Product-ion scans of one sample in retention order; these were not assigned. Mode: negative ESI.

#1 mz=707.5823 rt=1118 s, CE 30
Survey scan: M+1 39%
[83.0256,83], [100.9339,100], [155.4149,70], [175.9060,84]

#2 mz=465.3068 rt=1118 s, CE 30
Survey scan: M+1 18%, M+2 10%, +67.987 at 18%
[59.0138,100], [61.9882,13], [62.0270,7], [140.9079,8], [188.8652,8], [405.2841,32]

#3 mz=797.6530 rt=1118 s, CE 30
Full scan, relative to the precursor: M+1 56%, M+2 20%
[84.8691,75], [89.9499,81], [173.0459,84], [767.5748,100]

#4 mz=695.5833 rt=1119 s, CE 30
[88.9844,5], [181.0177,5], [223.2063,10], [241.2176,8], [253.2172,6], [283.2640,7], [344.9303,5], [350.3513,5], [365.3792,13], [366.3738,7], [367.3719,5], [392.3906,19], [393.3914,20], [410.4017,7], [411.3850,34], [454.4239,21], [466.4272,16], [605.6008,10], [634.6116,13], [635.6176,100], [636.6229,6]

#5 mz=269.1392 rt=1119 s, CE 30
[248.8664,100]

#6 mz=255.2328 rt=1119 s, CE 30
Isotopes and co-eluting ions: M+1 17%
[173.0450,1], [255.2326,100]

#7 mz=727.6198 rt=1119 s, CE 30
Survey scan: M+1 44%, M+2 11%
[101.1001,35], [281.2497,74], [437.1342,33], [667.6363,100]

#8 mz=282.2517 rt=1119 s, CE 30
[61.9890,6], [180.8006,7], [201.0246,6], [248.2286,6], [282.2521,100]

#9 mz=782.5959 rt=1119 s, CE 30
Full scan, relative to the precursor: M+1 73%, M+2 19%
[100.9334,100], [158.9752,64], [159.0655,5], [722.6680,11]

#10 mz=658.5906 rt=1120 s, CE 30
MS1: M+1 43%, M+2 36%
[97.0660,100], [152.4104,80], [171.3291,80], [328.4315,73], [459.4474,75], [459.8977,81]

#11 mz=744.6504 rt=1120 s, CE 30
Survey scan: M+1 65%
[121.0293,100], [134.2852,3], [142.6704,3], [179.0517,3], [414.3019,3]

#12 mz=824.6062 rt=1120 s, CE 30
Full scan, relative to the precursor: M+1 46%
[100.9334,100], [110.8932,13], [122.1069,15], [158.9749,67], [202.0976,16], [386.2875,15], [433.4148,15], [660.7872,14], [694.2148,14]

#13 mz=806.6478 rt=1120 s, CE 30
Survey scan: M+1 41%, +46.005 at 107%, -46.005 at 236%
[115.9470,21], [141.0168,100], [317.7426,22], [368.8708,22]

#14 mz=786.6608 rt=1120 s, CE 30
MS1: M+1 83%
[121.0288,96], [126.7846,17], [136.6237,17], [154.7927,19], [224.7564,21], [256.5130,18], [300.4580,20], [664.6291,100]

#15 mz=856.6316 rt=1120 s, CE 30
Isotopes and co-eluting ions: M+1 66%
[97.6477,16], [100.9333,100], [108.3906,15], [158.9762,65]

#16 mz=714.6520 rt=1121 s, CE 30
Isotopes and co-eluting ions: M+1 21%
[277.2200,27], [472.7573,25], [654.6283,37], [655.6350,100]

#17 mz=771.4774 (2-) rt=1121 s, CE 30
[152.9954,13], [301.2186,8], [303.2328,100], [304.2366,17], [305.2474,14], [331.5337,2], [439.2258,11], [440.2350,3], [936.9185,2], [1381.2323,3]

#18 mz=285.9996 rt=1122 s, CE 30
[59.0138,100], [71.0252,14]

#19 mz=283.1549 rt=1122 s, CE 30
[201.0256,100]

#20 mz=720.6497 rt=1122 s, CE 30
[139.9166,50], [152.9959,81], [170.9793,50], [189.1026,65], [199.8509,60], [281.2491,100], [559.2517,51], [667.8338,51]

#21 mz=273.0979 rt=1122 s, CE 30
[59.0138,100], [87.0091,55], [189.9586,31], [213.0770,57], [273.0996,77]

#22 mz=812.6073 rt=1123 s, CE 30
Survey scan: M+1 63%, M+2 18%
[87.0087,39], [100.9333,100], [145.0511,54], [158.9754,80], [592.7732,20]

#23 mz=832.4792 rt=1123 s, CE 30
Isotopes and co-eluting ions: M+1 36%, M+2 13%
[123.0449,86], [137.8316,84], [254.8204,90], [314.0279,97], [315.7581,100]

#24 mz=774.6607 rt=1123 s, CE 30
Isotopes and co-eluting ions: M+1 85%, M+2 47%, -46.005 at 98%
[121.0298,83], [139.0076,100], [160.9476,27], [490.1021,33], [516.0470,26], [652.6273,74], [715.6030,41]

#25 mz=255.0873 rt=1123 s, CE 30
[255.1624,1], [255.1989,6], [255.2327,100], [255.2588,2]

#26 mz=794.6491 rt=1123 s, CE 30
[85.0295,3], [97.0657,3], [100.9335,100], [101.0245,2], [101.9339,5], [129.0195,5], [129.0559,5], [141.0170,4], [158.9754,66], [159.0668,5], [159.9762,2], [664.6296,3]

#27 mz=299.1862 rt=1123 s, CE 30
[59.0139,83], [87.0087,24], [217.0042,100], [252.2191,24], [299.1900,50]

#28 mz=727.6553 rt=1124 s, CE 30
[253.2168,8], [254.2201,3], [381.3758,4], [382.3771,4], [422.4005,2], [423.4040,5], [424.4136,10], [425.4181,11], [436.4155,6], [437.4195,9], [619.6140,3], [631.6222,4], [649.6304,4], [665.6277,6], [666.6321,18], [667.6387,100], [668.6421,5]

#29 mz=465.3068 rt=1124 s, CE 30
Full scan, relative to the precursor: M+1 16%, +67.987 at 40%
[59.0138,100], [61.9880,13], [197.0023,12], [284.6912,12], [370.4069,15], [405.2887,40]

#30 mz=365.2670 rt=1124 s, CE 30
[53.4596,14], [178.6361,15], [183.8658,14], [283.2648,100]

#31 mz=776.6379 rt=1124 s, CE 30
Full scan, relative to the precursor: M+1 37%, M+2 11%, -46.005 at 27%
[141.0170,100], [165.5185,7], [279.4383,7], [493.1777,7], [716.5983,15]

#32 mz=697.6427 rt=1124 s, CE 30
[223.2074,5], [224.2094,4], [250.2259,5], [337.3480,4], [350.3528,6], [351.3554,4], [367.3764,4], [368.3740,4], [383.3582,8], [384.3575,12], [392.3886,4], [393.3917,16], [394.3966,17], [395.4014,10], [409.3891,4], [411.3923,7], [412.3883,4], [426.3957,6], [427.4008,11], [438.3976,5], [439.3990,7], [455.4306,4], [605.6010,6], [607.6149,12], [635.6165,11], [636.6221,20], [637.6230,100], [679.6418,4]

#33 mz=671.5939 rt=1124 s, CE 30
[168.5550,95], [172.8565,100], [236.1661,100]

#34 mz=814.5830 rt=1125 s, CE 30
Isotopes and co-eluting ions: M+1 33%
[148.9524,58], [253.2203,2], [267.2318,17], [281.2495,5], [295.2642,100], [295.3069,4], [296.2697,5], [339.3271,37], [367.3585,5], [536.3737,5]

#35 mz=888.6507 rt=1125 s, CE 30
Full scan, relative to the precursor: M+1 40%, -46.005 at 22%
[141.0167,100], [192.8161,9], [391.9712,11], [814.6888,14], [815.6954,50]

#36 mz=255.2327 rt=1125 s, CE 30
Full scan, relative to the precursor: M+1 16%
[87.0455,1], [173.0447,1], [255.2326,100]

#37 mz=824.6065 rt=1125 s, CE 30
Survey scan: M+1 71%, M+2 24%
[97.0655,4], [100.9334,100], [101.9340,3], [158.9754,69], [159.0665,5], [159.9756,2]

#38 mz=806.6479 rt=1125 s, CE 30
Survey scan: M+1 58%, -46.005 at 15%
[141.0168,100], [664.6246,3]

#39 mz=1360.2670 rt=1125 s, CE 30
[230.2367,8], [377.1657,7], [637.3618,7], [664.6271,100], [665.6386,12], [1290.8351,7]

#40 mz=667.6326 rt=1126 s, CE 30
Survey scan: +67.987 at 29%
[100.9347,2], [111.1421,2], [205.0917,2], [241.2182,3], [253.2151,9], [254.2206,5], [255.2544,2], [351.3619,2], [352.3668,3], [353.3723,3], [381.3752,5], [382.3771,6], [397.8317,2], [407.4100,2], [422.4034,3], [423.4042,7], [424.4134,13], [425.4176,18], [436.4176,5], [437.4187,13], [440.4067,3], [619.6147,5], [631.6285,5], [635.6189,3], [649.6306,4], [667.6368,100]

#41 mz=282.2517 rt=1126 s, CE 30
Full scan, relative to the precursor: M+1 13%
[60.9900,6], [201.0259,10], [218.7718,7], [282.2518,100]

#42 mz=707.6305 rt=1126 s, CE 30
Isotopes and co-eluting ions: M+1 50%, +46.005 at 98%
[180.1618,23], [226.8711,22], [244.0927,25], [454.0553,31], [648.6179,24], [664.6255,100], [665.6236,24]

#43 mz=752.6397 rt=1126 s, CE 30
[87.0085,100], [117.0194,21], [117.0559,46], [293.1691,19]

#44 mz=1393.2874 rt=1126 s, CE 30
[158.8936,64], [166.0356,50], [206.7936,53], [405.9793,55], [467.9195,56], [665.6342,78], [696.6538,100], [1239.9050,68]

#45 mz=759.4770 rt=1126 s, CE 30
[91.1024,3], [121.0294,14], [152.9959,18], [234.9098,3], [259.2421,3], [277.2175,15], [279.2332,22], [286.6853,3], [303.2325,73], [304.2345,13], [305.2484,15], [384.3573,5], [412.3924,4], [413.3914,3], [427.3990,3], [428.4032,4], [439.2254,4], [441.2441,3], [456.4306,3], [467.4301,4], [696.6512,4], [697.6589,13], [698.6583,100], [699.6603,36]

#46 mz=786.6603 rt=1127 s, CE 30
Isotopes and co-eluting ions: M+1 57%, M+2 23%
[88.0038,4], [89.0244,5], [121.0293,100], [143.8569,3], [148.9529,3], [254.2497,4], [309.2827,3], [335.1110,2], [337.3086,3], [351.3680,4], [422.3993,4], [616.5973,4], [664.6245,73], [665.6287,10], [696.6507,4]

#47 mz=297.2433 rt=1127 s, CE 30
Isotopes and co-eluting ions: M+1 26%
[182.0390,6], [297.2441,100]

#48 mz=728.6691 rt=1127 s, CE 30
[231.9853,10], [281.2497,41], [382.3779,11], [425.4224,15], [435.7954,10], [667.6382,28], [668.6445,100]

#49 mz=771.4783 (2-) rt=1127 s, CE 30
[152.9962,18], [200.8049,6], [301.2180,11], [303.2331,100], [303.2733,9], [304.2375,17], [305.2477,25], [439.2261,13], [696.6533,22], [871.3626,6], [1033.8241,7], [1179.6533,7]

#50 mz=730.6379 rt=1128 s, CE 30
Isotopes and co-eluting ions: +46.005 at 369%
[90.0546,38], [178.8219,35], [281.2484,100], [353.7639,31]

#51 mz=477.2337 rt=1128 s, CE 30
[56.0674,33], [58.8995,35], [59.0138,100], [97.0661,43], [115.1084,35], [137.9871,39]

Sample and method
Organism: Caenorhabditis elegans
MS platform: Thermo Orbitrap ID-X Tribrid
Preparation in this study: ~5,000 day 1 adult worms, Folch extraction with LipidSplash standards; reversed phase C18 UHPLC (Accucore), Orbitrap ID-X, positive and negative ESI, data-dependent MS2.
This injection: time: day 1 adult; material: whole worms (day 1 adults); genotype: wild type; medium: NGM plates with OP50, 51 mM NaCl; method: negative mode lipidomics, C18
Dataset: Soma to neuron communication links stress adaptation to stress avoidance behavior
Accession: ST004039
